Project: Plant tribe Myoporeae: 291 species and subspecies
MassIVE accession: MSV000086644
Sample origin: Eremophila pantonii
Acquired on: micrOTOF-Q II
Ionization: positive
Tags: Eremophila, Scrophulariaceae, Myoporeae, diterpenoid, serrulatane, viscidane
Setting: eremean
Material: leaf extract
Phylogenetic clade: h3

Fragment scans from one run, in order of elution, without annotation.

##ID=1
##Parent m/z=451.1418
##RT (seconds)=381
idx,peak_mz,Relative [%]
1,185.080,100
2,105.033,90
3,249.077,25
4,267.088,25
5,167.070,20
6,127.037,17
7,123.044,16
8,85.027,14
9,186.081,11
10,106.034,10

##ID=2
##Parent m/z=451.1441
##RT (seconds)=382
idx,peak_mz,Relative [%]
1,185.080,100
2,105.034,76
3,267.086,37
4,249.075,26
5,85.028,17
6,123.043,16
7,177.053,15
8,167.068,10
9,105.067,10
10,145.044,10

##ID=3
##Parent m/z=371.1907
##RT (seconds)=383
idx,peak_mz,Relative [%]
1,137.096,100
2,133.100,86
3,191.142,30
4,149.132,22
5,167.074,14
6,135.087,12
7,121.096,12
8,107.084,11
9,109.064,9
10,134.102,9

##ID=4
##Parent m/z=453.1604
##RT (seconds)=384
idx,peak_mz,Relative [%]
1,105.034,100
2,185.080,82
3,249.074,50
4,267.089,36
5,123.044,28
6,127.037,26
7,186.079,25
8,187.096,20
9,85.029,19
10,167.072,18

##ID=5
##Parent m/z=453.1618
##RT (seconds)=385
idx,peak_mz,Relative [%]
1,105.032,100
2,185.082,45
3,267.087,36
4,249.077,20
5,127.040,17
6,167.067,12
7,106.036,10
8,145.051,10
9,139.071,10
10,250.077,10

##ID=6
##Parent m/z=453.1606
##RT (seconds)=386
idx,peak_mz,Relative [%]
1,105.034,100
2,267.084,33
3,249.078,27
4,185.083,25
5,123.045,17
6,127.040,15
7,187.094,15
8,268.089,12
9,151.078,11
10,109.027,10

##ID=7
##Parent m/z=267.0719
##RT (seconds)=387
idx,peak_mz,Relative [%]
1,105.033,100
2,121.097,12
3,77.036,12
4,81.033,10
5,85.029,9
6,106.035,8
7,69.035,8
8,147.043,7
9,85.061,7
10,127.038,7

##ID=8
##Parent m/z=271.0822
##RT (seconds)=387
idx,peak_mz,Relative [%]
1,121.064,100
2,93.069,83
3,103.054,81
4,91.053,60
5,105.034,54
6,77.039,29
7,79.052,24
8,149.057,17
9,122.069,13
10,105.071,8

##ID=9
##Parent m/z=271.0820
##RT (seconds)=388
idx,peak_mz,Relative [%]
1,103.054,100
2,121.065,95
3,93.070,79
4,77.038,43
5,105.034,35
6,91.055,33
7,79.054,14
8,104.058,10
9,94.071,8
10,95.049,7

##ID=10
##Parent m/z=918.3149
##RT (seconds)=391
idx,peak_mz,Relative [%]
1,271.097,100
2,468.185,60
3,433.148,43
4,253.087,23
5,149.057,19
6,272.099,18
7,469.189,17
8,415.143,11
9,434.144,9
10,435.156,4

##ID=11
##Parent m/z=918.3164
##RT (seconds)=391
idx,peak_mz,Relative [%]
1,271.097,100
2,468.185,57
3,433.147,49
4,253.084,38
5,272.099,20
6,469.192,20
7,434.150,16
8,149.059,14
9,415.140,13
10,121.063,5

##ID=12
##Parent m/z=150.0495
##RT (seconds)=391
idx,peak_mz,Relative [%]
1,77.038,100
2,91.054,57
3,103.054,16
4,93.069,16
5,78.041,15
6,95.049,14
7,79.054,6
8,92.062,4
9,81.034,4
10,106.041,4

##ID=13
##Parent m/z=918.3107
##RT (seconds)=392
idx,peak_mz,Relative [%]
1,271.097,100
2,468.186,53
3,433.151,47
4,253.085,33
5,149.058,21
6,272.101,17
7,469.193,15
8,434.146,12
9,415.140,7
10,254.087,6

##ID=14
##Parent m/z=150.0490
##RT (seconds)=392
idx,peak_mz,Relative [%]
1,77.037,100
2,91.054,62
3,103.055,16
4,93.070,11
5,105.043,10
6,65.038,8
7,78.042,8
8,92.058,7
9,79.055,6
10,95.049,6

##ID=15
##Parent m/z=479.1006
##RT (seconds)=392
idx,peak_mz,Relative [%]
1,317.064,100
2,318.072,28
3,97.027,13
4,85.026,12
5,127.040,6
6,177.049,6
7,249.073,5
8,145.053,4
9,87.036,3
10,105.046,3

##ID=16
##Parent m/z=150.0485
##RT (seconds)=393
idx,peak_mz,Relative [%]
1,77.038,100
2,91.054,69
3,103.054,17
4,93.069,16
5,105.044,14
6,95.049,12
7,78.043,10
8,79.053,8
9,92.058,6
10,65.039,6

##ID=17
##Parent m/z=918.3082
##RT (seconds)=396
idx,peak_mz,Relative [%]
1,271.096,100
2,468.187,48
3,433.150,39
4,253.084,26
5,272.100,17
6,149.059,15
7,434.154,12
8,469.186,12
9,254.085,9
10,415.144,6

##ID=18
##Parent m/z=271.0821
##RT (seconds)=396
idx,peak_mz,Relative [%]
1,103.054,100
2,93.070,98
3,121.065,91
4,91.055,39
5,105.033,38
6,77.038,37
7,79.055,18
8,149.060,11
9,122.068,9
10,104.058,8

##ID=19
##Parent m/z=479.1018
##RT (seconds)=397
idx,peak_mz,Relative [%]
1,317.065,100
2,318.073,17
3,85.028,12
4,145.051,3
5,97.029,3
6,127.041,3
7,69.032,2
8,319.071,2

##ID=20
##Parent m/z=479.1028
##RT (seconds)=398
idx,peak_mz,Relative [%]
1,317.064,100
2,318.067,17
3,85.028,11
4,127.038,4
5,145.047,4
6,97.027,3
7,99.045,2

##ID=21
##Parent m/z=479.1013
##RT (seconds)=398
idx,peak_mz,Relative [%]
1,317.064,100
2,318.068,16
3,85.028,10
4,127.037,6
5,97.029,4
6,145.052,3
7,177.052,3
8,131.048,3

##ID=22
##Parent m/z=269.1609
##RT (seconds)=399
idx,peak_mz,Relative [%]
1,103.055,100
2,121.064,93
3,93.070,75
4,77.038,50
5,105.032,50
6,91.054,47
7,79.054,14
8,131.049,13
9,125.097,11
10,143.104,11

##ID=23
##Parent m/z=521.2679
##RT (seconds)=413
idx,peak_mz,Relative [%]
1,462.247,100
2,180.172,34
3,463.244,28
4,464.237,16
5,110.095,12
6,149.116,11
7,149.092,9
8,177.058,9
9,178.169,9
10,196.176,7

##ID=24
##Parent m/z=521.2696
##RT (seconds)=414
idx,peak_mz,Relative [%]
1,462.244,100
2,463.245,27
3,180.171,25
4,177.054,14
5,196.171,12
6,70.064,7
7,131.051,7
8,256.228,6
9,409.155,6
10,167.101,5

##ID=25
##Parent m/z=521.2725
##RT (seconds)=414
idx,peak_mz,Relative [%]
1,462.247,100
2,463.247,29
3,180.174,26
4,177.053,18
5,110.098,10
6,167.110,10
7,121.102,9
8,207.066,8
9,181.176,8
10,196.171,8

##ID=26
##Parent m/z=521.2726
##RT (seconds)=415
idx,peak_mz,Relative [%]
1,462.248,100
2,180.176,35
3,463.249,32
4,177.056,15
5,105.031,15
6,167.107,14
7,126.092,12
8,464.254,11
9,72.080,10
10,462.383,9

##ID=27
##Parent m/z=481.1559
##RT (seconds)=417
idx,peak_mz,Relative [%]
1,105.033,100
2,249.075,68
3,267.086,62
4,197.082,41
5,179.071,36
6,127.039,29
7,106.034,19
8,215.092,16
9,97.029,14
10,123.047,11

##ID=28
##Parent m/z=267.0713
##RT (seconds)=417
idx,peak_mz,Relative [%]
1,105.033,100
2,123.044,22
3,81.033,19
4,77.037,15
5,85.028,14
6,161.133,12
7,79.054,9
8,135.118,7
9,142.950,7
10,119.088,7

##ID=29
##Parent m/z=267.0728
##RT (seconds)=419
idx,peak_mz,Relative [%]
1,105.033,100
2,81.032,16
3,77.039,11
4,69.035,10
5,79.053,9
6,106.036,8
7,123.082,8
8,95.048,6
9,85.026,5
10,187.149,5

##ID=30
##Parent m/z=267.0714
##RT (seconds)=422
idx,peak_mz,Relative [%]
1,105.034,100
2,85.027,23
3,81.033,19
4,79.056,12
5,123.050,9
6,99.043,9
7,95.052,8
8,83.048,7
9,81.072,7
10,77.038,7

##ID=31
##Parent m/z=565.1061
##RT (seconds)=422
idx,peak_mz,Relative [%]
1,317.064,100
2,318.069,26
3,127.041,13
4,85.028,11
5,159.027,10
6,177.051,7
7,109.030,7
8,145.051,5
9,319.070,5
10,69.036,5

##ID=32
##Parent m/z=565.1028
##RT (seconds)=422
idx,peak_mz,Relative [%]
1,317.063,100
2,318.070,26
3,127.039,19
4,85.029,12
5,109.029,9
6,145.046,7
7,159.029,7
8,105.018,6
9,81.033,5
10,99.043,5

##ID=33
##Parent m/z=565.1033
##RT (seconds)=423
idx,peak_mz,Relative [%]
1,317.066,100
2,127.038,18
3,318.070,17
4,145.049,11
5,85.027,9
6,109.029,5
7,319.066,5
8,177.056,4
9,159.030,4
10,231.050,4

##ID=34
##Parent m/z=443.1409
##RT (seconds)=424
idx,peak_mz,Relative [%]
1,105.034,100
2,267.090,16
3,249.077,12
4,109.030,10
5,127.040,10
6,123.043,10
7,85.028,8
8,131.071,8
9,97.025,6
10,177.051,5

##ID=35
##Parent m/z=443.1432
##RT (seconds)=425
idx,peak_mz,Relative [%]
1,105.033,100
2,249.076,13
3,123.043,12
4,267.084,11
5,109.029,10
6,85.028,9
7,127.039,9
8,106.038,7
9,97.029,7
10,131.072,6

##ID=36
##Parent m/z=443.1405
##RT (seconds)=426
idx,peak_mz,Relative [%]
1,105.033,100
2,249.077,21
3,123.044,16
4,267.085,15
5,127.039,8
6,97.028,7
7,106.038,7
8,109.031,7
9,177.070,5
10,131.070,5

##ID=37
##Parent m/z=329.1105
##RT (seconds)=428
idx,peak_mz,Relative [%]
1,167.069,100
2,93.070,73
3,149.060,64
4,121.068,52
5,85.029,25
6,81.033,15
7,77.038,11
8,168.074,9
9,91.052,8
10,69.036,8

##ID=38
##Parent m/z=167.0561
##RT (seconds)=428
idx,peak_mz,Relative [%]
1,77.038,100
2,91.054,85
3,93.070,65
4,121.064,23
5,105.043,17
6,81.035,15
7,79.053,15
8,78.043,8
9,67.054,6
10,92.062,6

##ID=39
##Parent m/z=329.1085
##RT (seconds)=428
idx,peak_mz,Relative [%]
1,167.070,100
2,121.065,69
3,149.060,55
4,93.071,48
5,85.029,9
6,168.076,9
7,69.033,8
8,91.055,7
9,150.061,6
10,139.077,5

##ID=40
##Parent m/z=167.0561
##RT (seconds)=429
idx,peak_mz,Relative [%]
1,77.038,100
2,91.054,85
3,93.070,60
4,81.033,18
5,95.049,16
6,121.065,14
7,78.042,13
8,79.054,12
9,92.057,10
10,105.043,9

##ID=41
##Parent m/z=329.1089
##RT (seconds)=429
idx,peak_mz,Relative [%]
1,167.071,100
2,121.064,87
3,149.059,54
4,93.069,45
5,168.074,13
6,85.028,12
7,91.053,9
8,122.067,7
9,150.061,6
10,69.035,5

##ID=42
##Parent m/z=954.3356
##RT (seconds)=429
idx,peak_mz,Relative [%]
1,329.122,100
2,167.070,53
3,486.196,26
4,330.126,13
5,487.197,7
6,271.098,4
7,168.072,4
8,149.058,3

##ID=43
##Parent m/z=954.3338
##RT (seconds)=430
idx,peak_mz,Relative [%]
1,329.122,100
2,167.071,55
3,486.196,26
4,330.126,15
5,487.203,7
6,168.074,5
7,271.098,4
8,149.059,4

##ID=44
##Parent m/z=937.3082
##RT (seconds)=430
idx,peak_mz,Relative [%]
1,167.070,100
2,329.123,74
3,149.059,23
4,271.094,10
5,330.126,10
6,168.074,10
7,491.182,5
8,311.115,4
9,272.100,3
10,150.060,2

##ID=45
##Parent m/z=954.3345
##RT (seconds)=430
idx,peak_mz,Relative [%]
1,329.123,100
2,167.070,52
3,486.197,27
4,330.125,13
5,487.204,6
6,168.072,6
7,271.098,5
8,149.058,3
9,331.127,3

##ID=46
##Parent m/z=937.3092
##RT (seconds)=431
idx,peak_mz,Relative [%]
1,167.070,100
2,329.121,74
3,149.059,19
4,330.126,13
5,271.096,11
6,168.074,10
7,491.174,4
8,311.113,4
9,272.097,2

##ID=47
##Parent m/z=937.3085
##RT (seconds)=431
idx,peak_mz,Relative [%]
1,167.070,100
2,329.122,72
3,149.060,20
4,330.126,11
5,271.095,10
6,168.074,7
7,491.177,4
8,311.113,4

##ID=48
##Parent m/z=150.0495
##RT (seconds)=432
idx,peak_mz,Relative [%]
1,77.038,100
2,91.054,69
3,131.048,21
4,93.070,20
5,78.043,17
6,121.065,15
7,134.035,14
8,105.043,13
9,103.055,12
10,95.048,10

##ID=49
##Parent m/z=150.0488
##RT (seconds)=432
idx,peak_mz,Relative [%]
1,77.038,100
2,91.054,62
3,131.050,19
4,93.069,18
5,121.065,16
6,78.044,14
7,134.036,13
8,95.048,11
9,103.054,11
10,81.033,9

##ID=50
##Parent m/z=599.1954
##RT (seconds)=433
idx,peak_mz,Relative [%]
1,149.060,100
2,167.071,62
3,121.064,13
4,293.102,11
5,150.062,10
6,93.067,8
7,311.104,7
8,195.066,7
9,131.050,5
10,297.118,4

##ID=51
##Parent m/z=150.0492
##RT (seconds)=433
idx,peak_mz,Relative [%]
1,77.038,100
2,91.054,65
3,93.070,21
4,131.048,18
5,121.064,15
6,134.036,13
7,78.044,12
8,103.053,9
9,81.034,9
10,92.058,7

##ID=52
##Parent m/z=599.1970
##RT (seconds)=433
idx,peak_mz,Relative [%]
1,149.059,100
2,167.069,73
3,293.103,18
4,121.064,17
5,311.108,11
6,150.063,9
7,168.072,8
8,131.047,8
9,195.067,7
10,93.068,7

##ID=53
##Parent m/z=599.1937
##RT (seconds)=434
idx,peak_mz,Relative [%]
1,149.060,100
2,167.070,64
3,121.065,15
4,293.102,13
5,311.113,9
6,168.071,8
7,131.045,8
8,150.066,6
9,195.066,6
10,93.074,5

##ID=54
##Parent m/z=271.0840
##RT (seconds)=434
idx,peak_mz,Relative [%]
1,105.034,100
2,121.065,41
3,149.060,32
4,77.038,14
5,93.071,9
6,106.037,6
7,91.054,4
8,122.069,4
9,150.062,4
10,131.054,2

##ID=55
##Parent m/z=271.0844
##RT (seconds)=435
idx,peak_mz,Relative [%]
1,105.034,100
2,121.064,41
3,149.060,29
4,77.038,14
5,93.070,11
6,106.038,6
7,91.054,5
8,150.062,3
9,131.047,3
10,122.068,3

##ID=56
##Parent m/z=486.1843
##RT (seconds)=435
idx,peak_mz,Relative [%]
1,167.071,100
2,149.059,20
3,168.073,12
4,220.117,11
5,93.068,7
6,121.064,5
7,202.106,3
8,311.105,2

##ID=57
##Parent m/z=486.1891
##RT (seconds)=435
idx,peak_mz,Relative [%]
1,167.070,100
2,149.060,24
3,220.118,16
4,168.073,11
5,121.064,5
6,150.063,2
7,93.069,2
8,139.074,2
9,105.033,2

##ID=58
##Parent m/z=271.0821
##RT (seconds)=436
idx,peak_mz,Relative [%]
1,105.033,100
2,121.064,38
3,149.061,32
4,77.037,16
5,93.069,9
6,106.038,6
7,91.055,6
8,150.060,3

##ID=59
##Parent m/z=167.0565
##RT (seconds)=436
idx,peak_mz,Relative [%]
1,77.038,100
2,91.054,82
3,93.070,60
4,121.065,13
5,105.043,11
6,81.033,11
7,78.042,10
8,103.054,10
9,95.050,9
10,79.054,8

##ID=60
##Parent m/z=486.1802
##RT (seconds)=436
idx,peak_mz,Relative [%]
1,167.069,100
2,149.060,21
3,220.115,13
4,168.073,12
5,93.070,4
6,139.077,4
7,121.066,3

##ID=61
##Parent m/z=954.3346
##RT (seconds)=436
idx,peak_mz,Relative [%]
1,329.122,100
2,167.071,52
3,486.196,23
4,330.125,13
5,168.074,5
6,487.195,5
7,271.093,5
8,331.128,2
9,149.060,2

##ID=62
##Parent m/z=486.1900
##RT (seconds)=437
idx,peak_mz,Relative [%]
1,167.070,100
2,149.060,29
3,168.074,11
4,93.070,5
5,220.115,5
6,121.065,5
7,139.073,2
8,150.061,2
9,329.126,2

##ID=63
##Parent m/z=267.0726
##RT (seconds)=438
idx,peak_mz,Relative [%]
1,105.033,100
2,81.034,22
3,77.037,20
4,85.029,17
5,106.037,13
6,69.035,12
7,79.051,9
8,123.043,7
9,123.072,6
10,216.090,6

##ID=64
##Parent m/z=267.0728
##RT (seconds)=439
idx,peak_mz,Relative [%]
1,105.034,100
2,85.027,15
3,81.035,13
4,123.041,12
5,69.031,12
6,77.038,10
7,106.037,10
8,79.053,8
9,95.047,5
10,106.079,4

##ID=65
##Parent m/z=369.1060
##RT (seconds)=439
idx,peak_mz,Relative [%]
1,97.028,100
2,105.034,35
3,98.040,12
4,207.058,9
5,73.035,8
6,115.044,7
7,81.030,6
8,107.071,6
9,81.069,6
10,77.038,6

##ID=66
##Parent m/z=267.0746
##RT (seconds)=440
idx,peak_mz,Relative [%]
1,105.032,100
2,81.034,14
3,79.051,14
4,105.067,13
5,85.028,11
6,123.046,10
7,106.034,9
8,77.038,8
9,97.026,8
10,119.086,7

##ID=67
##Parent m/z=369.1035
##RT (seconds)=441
idx,peak_mz,Relative [%]
1,97.028,100
2,105.033,34
3,98.033,12
4,139.037,7
5,99.049,7
6,115.038,5
7,165.093,5
8,175.044,5
9,207.071,5
10,85.025,5

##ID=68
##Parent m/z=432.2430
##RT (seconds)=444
idx,peak_mz,Relative [%]
1,143.106,100
2,235.174,21
3,125.096,19
4,253.174,14
5,217.160,11
6,144.112,8
7,147.119,6
8,218.157,6
9,111.080,5
10,122.070,5

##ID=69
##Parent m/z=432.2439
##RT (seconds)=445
idx,peak_mz,Relative [%]
1,143.106,100
2,235.173,18
3,253.178,15
4,125.095,13
5,147.114,10
6,217.166,9
7,144.109,9
8,143.159,6
9,167.076,4
10,254.175,4

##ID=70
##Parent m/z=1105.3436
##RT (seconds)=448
idx,peak_mz,Relative [%]
1,391.138,100
2,195.065,44
3,197.079,39
4,373.126,25
5,553.190,24
6,392.144,21
7,179.068,16
8,177.056,14
9,196.070,8
10,554.188,8

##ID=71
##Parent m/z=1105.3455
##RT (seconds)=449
idx,peak_mz,Relative [%]
1,391.137,100
2,195.066,44
3,197.079,34
4,373.125,26
5,553.191,24
6,392.145,15
7,177.056,14
8,179.069,13
9,341.125,11
10,374.129,7

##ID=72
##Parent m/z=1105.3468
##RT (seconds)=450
idx,peak_mz,Relative [%]
1,391.137,100
2,195.065,46
3,197.080,27
4,553.191,23
5,373.129,21
6,392.142,18
7,179.070,12
8,341.127,11
9,374.130,9
10,177.053,8

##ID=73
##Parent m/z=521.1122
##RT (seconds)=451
idx,peak_mz,Relative [%]
1,317.063,100
2,318.065,25
3,109.027,14
4,187.063,12
5,127.038,8
6,271.057,7
7,145.046,5
8,188.081,4
9,81.034,4
10,177.052,4

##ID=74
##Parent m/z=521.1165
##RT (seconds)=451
idx,peak_mz,Relative [%]
1,317.065,100
2,318.067,23
3,127.038,19
4,187.059,18
5,109.029,13
6,271.056,8
7,97.028,7
8,99.043,5
9,177.054,5
10,188.063,4

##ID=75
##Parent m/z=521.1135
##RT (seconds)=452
idx,peak_mz,Relative [%]
1,317.067,100
2,127.040,19
3,109.025,16
4,318.071,16
5,187.062,14
6,85.028,6
7,145.050,5
8,69.034,4
9,177.060,3
10,205.065,3

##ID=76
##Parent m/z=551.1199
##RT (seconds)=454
idx,peak_mz,Relative [%]
1,303.085,100
2,195.066,88
3,179.070,75
4,177.054,55
5,197.083,33
6,153.018,23
7,304.088,18
8,161.060,13
9,151.078,11
10,154.026,8

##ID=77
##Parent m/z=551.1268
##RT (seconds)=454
idx,peak_mz,Relative [%]
1,303.085,100
2,179.070,55
3,195.064,41
4,153.016,40
5,177.053,38
6,197.079,30
7,304.089,14
8,151.075,13
9,301.065,9
10,305.084,6

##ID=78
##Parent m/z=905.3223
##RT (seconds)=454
idx,peak_mz,Relative [%]
1,151.075,100
2,133.066,64
3,169.083,21
4,313.125,18
5,134.065,16
6,291.123,12
7,331.133,9
8,314.136,6
9,463.200,6
10,152.089,6

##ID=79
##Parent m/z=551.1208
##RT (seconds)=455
idx,peak_mz,Relative [%]
1,303.085,100
2,179.067,35
3,177.056,34
4,195.064,31
5,153.020,25
6,301.069,22
7,197.078,20
8,304.093,17
9,161.057,7
10,109.027,6

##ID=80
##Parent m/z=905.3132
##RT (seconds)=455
idx,peak_mz,Relative [%]
1,151.075,100
2,133.064,34
3,313.136,23
4,387.902,16
5,134.068,11
6,291.118,9
7,331.148,8
8,475.173,8
9,152.079,6
10,105.070,6

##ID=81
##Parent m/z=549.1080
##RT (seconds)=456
idx,peak_mz,Relative [%]
1,301.071,100
2,303.085,88
3,153.019,29
4,302.070,15
5,167.106,11
6,304.087,10
7,145.050,6
8,177.052,6
9,195.064,5
10,253.199,5

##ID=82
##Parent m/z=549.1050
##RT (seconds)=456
idx,peak_mz,Relative [%]
1,301.071,100
2,303.085,37
3,302.073,21
4,153.018,18
5,304.083,6
6,127.042,4
7,207.055,4
8,149.091,3
9,401.064,3
10,177.053,3

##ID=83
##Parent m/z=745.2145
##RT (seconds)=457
idx,peak_mz,Relative [%]
1,177.055,100
2,339.113,22
3,178.057,17
4,207.062,8
5,249.070,6
6,231.066,6
7,267.084,6
8,195.063,5
9,321.087,5
10,340.108,5

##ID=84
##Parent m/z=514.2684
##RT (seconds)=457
idx,peak_mz,Relative [%]
1,99.043,100
2,249.137,13
3,149.094,13
4,161.083,12
5,93.072,7
6,311.148,6
7,248.173,6
8,117.081,6
9,329.169,6
10,293.155,5

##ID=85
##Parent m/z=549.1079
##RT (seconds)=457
idx,peak_mz,Relative [%]
1,301.069,100
2,303.087,22
3,302.073,16
4,153.017,6
5,177.050,4
6,163.041,3
7,304.085,3
8,301.206,2
9,105.031,2
10,173.129,2

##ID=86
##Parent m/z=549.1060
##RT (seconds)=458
idx,peak_mz,Relative [%]
1,301.070,100
2,302.073,17
3,303.087,12
4,153.019,5
5,177.053,3

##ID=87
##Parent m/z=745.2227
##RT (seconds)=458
idx,peak_mz,Relative [%]
1,177.054,100
2,339.107,19
3,178.057,11
4,207.064,8
5,443.146,6
6,340.087,4
7,208.073,4
8,249.072,4
9,105.032,4
10,267.084,4

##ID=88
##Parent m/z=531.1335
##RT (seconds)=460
idx,peak_mz,Relative [%]
1,177.054,100
2,145.026,12
3,178.059,12
4,149.097,11
5,311.144,11
6,163.035,10
7,167.102,6
8,150.141,5
9,329.160,4
10,207.057,4

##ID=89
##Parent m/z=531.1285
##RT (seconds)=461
idx,peak_mz,Relative [%]
1,177.053,100
2,163.040,16
3,178.059,12
4,145.027,6
5,149.113,5
6,329.158,5
7,93.070,4
8,311.150,4
9,443.242,4
10,171.115,3

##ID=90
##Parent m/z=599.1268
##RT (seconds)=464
idx,peak_mz,Relative [%]
1,121.030,100
2,317.066,84
3,265.071,36
4,318.077,17
5,122.032,15
6,97.028,13
7,139.040,13
8,283.084,12
9,109.030,9
10,223.055,7

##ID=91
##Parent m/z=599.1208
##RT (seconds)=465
idx,peak_mz,Relative [%]
1,121.028,100
2,317.066,63
3,265.070,31
4,139.038,23
5,283.082,14
6,109.028,10
7,122.031,9
8,318.078,7
9,145.061,5
10,177.032,4

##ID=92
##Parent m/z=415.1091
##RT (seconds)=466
idx,peak_mz,Relative [%]
1,167.072,100
2,149.060,82
3,121.063,43
4,93.070,16
5,85.029,9
6,97.030,9
7,168.075,9
8,81.031,8
9,145.049,8
10,94.070,7

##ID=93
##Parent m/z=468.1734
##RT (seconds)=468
idx,peak_mz,Relative [%]
1,149.060,100
2,271.099,12
3,105.031,11
4,150.063,10
5,131.047,8
6,167.068,7
7,127.036,6
8,177.050,4
9,93.066,3
10,121.066,3

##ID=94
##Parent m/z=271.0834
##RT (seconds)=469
idx,peak_mz,Relative [%]
1,131.048,100
2,149.061,85
3,105.034,62
4,93.070,61
5,121.063,25
6,77.039,21
7,91.054,17
8,103.055,11
9,132.051,11
10,150.059,11

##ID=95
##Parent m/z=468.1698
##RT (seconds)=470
idx,peak_mz,Relative [%]
1,149.060,100
2,105.033,16
3,167.068,11
4,150.062,10
5,271.103,8
6,131.051,4
7,165.072,4
8,121.063,4
9,93.067,3
10,145.038,3

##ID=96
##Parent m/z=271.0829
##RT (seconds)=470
idx,peak_mz,Relative [%]
1,131.049,100
2,93.070,71
3,105.033,66
4,149.059,63
5,77.039,23
6,121.065,18
7,91.056,17
8,103.056,10
9,132.047,10
10,150.063,9

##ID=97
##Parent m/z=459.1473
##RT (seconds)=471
idx,peak_mz,Relative [%]
1,121.064,100
2,149.060,84
3,103.053,66
4,131.050,43
5,93.068,24
6,127.043,16
7,122.068,13
8,85.030,13
9,195.097,12
10,150.061,11

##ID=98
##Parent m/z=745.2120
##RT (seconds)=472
idx,peak_mz,Relative [%]
1,177.053,100
2,339.105,15
3,178.056,11
4,149.095,7
5,195.061,7
6,389.124,5
7,311.148,4
8,340.122,3
9,442.772,3

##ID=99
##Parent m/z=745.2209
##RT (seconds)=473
idx,peak_mz,Relative [%]
1,177.054,100
2,339.106,19
3,178.058,15
4,195.065,10
5,389.101,7
6,321.095,4
7,129.082,3
8,207.065,3
9,213.068,3
10,341.127,2

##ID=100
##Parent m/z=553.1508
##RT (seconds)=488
idx,peak_mz,Relative [%]
1,121.028,100
2,283.081,28
3,139.038,28
4,265.072,25
5,105.033,13
6,131.050,11
7,149.062,8
8,149.093,8
9,225.152,7
10,122.030,6

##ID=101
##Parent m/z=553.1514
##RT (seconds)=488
idx,peak_mz,Relative [%]
1,121.028,100
2,139.039,37
3,265.070,26
4,283.084,22
5,105.030,14
6,131.051,12
7,149.094,11
8,122.031,11
9,127.036,9
10,145.053,8

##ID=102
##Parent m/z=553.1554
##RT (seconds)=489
idx,peak_mz,Relative [%]
1,121.029,100
2,265.069,43
3,283.081,30
4,139.039,24
5,131.049,14
6,122.032,10
7,105.034,9
8,266.069,8
9,253.102,8
10,149.096,8

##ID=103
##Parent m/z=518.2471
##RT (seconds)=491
idx,peak_mz,Relative [%]
1,143.106,100
2,235.165,45
3,253.179,43
4,217.155,16
5,147.114,13
6,177.061,11
7,144.114,11
8,125.096,10
9,236.171,7
10,235.297,7

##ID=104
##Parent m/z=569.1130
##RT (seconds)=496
idx,peak_mz,Relative [%]
1,303.048,100
2,105.034,61
3,249.074,28
4,304.059,24
5,97.029,11
6,145.050,11
7,127.037,9
8,250.077,7
9,177.065,6
10,178.048,6

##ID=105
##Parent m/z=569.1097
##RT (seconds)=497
idx,peak_mz,Relative [%]
1,303.049,100
2,105.033,47
3,249.076,22
4,304.049,15
5,85.027,9
6,123.042,9
7,267.087,9
8,97.028,9
9,145.049,8
10,127.040,7

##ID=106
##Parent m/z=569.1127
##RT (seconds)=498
idx,peak_mz,Relative [%]
1,303.050,100
2,105.033,75
3,249.073,44
4,304.053,15
5,127.040,13
6,97.028,10
7,145.047,9
8,267.088,9
9,123.041,7
10,109.028,6

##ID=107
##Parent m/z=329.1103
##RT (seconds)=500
idx,peak_mz,Relative [%]
1,167.069,100
2,121.065,88
3,93.069,56
4,149.062,55
5,149.094,30
6,168.074,24
7,85.027,20
8,121.096,15
9,123.079,13
10,150.098,12

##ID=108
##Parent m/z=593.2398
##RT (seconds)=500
idx,peak_mz,Relative [%]
1,207.065,100
2,369.119,14
3,208.076,10
4,351.128,7
5,163.122,5
6,317.096,5
7,147.042,5
8,177.978,4
9,177.057,4
10,117.108,4

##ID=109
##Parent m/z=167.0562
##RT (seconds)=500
idx,peak_mz,Relative [%]
1,91.054,100
2,77.038,92
3,93.070,90
4,95.051,17
5,105.042,17
6,79.053,14
7,121.066,14
8,92.058,14
9,78.043,12
10,94.071,8

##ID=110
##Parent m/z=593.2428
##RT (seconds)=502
idx,peak_mz,Relative [%]
1,207.064,100
2,208.069,16
3,369.117,13
4,177.055,8
5,149.097,6
6,167.090,6
7,103.054,5
8,225.119,5
9,351.119,5
10,84.045,4

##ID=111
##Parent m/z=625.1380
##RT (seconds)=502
idx,peak_mz,Relative [%]
1,177.055,100
2,287.069,19
3,149.060,11
4,178.061,11
5,339.121,10
6,209.078,7
7,249.079,6
8,288.059,6
9,253.131,5
10,105.030,5

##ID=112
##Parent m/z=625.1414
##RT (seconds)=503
idx,peak_mz,Relative [%]
1,177.053,100
2,339.101,20
3,178.052,12
4,287.051,10
5,321.112,10
6,178.086,8
7,145.027,7
8,99.050,4
9,492.294,4
10,249.076,4

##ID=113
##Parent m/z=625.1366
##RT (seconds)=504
idx,peak_mz,Relative [%]
1,177.055,100
2,287.055,21
3,147.043,19
4,178.058,12
5,339.103,11
6,321.103,10
7,221.087,6
8,339.173,5
9,309.092,5
10,445.156,5

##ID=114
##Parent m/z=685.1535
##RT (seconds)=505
idx,peak_mz,Relative [%]
1,207.066,100
2,369.116,16
3,317.062,16
4,351.111,14
5,208.067,12
6,175.036,5
7,175.072,4
8,231.234,3
9,529.020,3
10,370.140,3

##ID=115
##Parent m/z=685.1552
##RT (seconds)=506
idx,peak_mz,Relative [%]
1,207.063,100
2,369.118,25
3,317.070,17
4,208.069,13
5,351.097,5
6,370.111,5
7,318.058,4
8,177.059,3
9,235.203,3
10,209.090,3

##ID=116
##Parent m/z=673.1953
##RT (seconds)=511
idx,peak_mz,Relative [%]
1,177.055,100
2,195.064,24
3,178.059,15
4,213.073,14
5,249.081,9
6,105.031,9
7,207.063,7
8,267.082,6
9,145.026,6
10,389.113,4

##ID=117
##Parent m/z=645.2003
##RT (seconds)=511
idx,peak_mz,Relative [%]
1,317.063,100
2,149.096,90
3,167.107,63
4,329.160,34
5,311.149,31
6,81.071,28
7,293.136,28
8,318.061,24
9,177.058,10
10,150.101,10

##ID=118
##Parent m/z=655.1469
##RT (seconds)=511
idx,peak_mz,Relative [%]
1,177.055,100
2,178.054,15
3,317.067,13
4,339.106,9
5,321.096,9
6,145.030,5
7,318.072,3
8,340.102,3
9,207.067,3
10,195.059,3
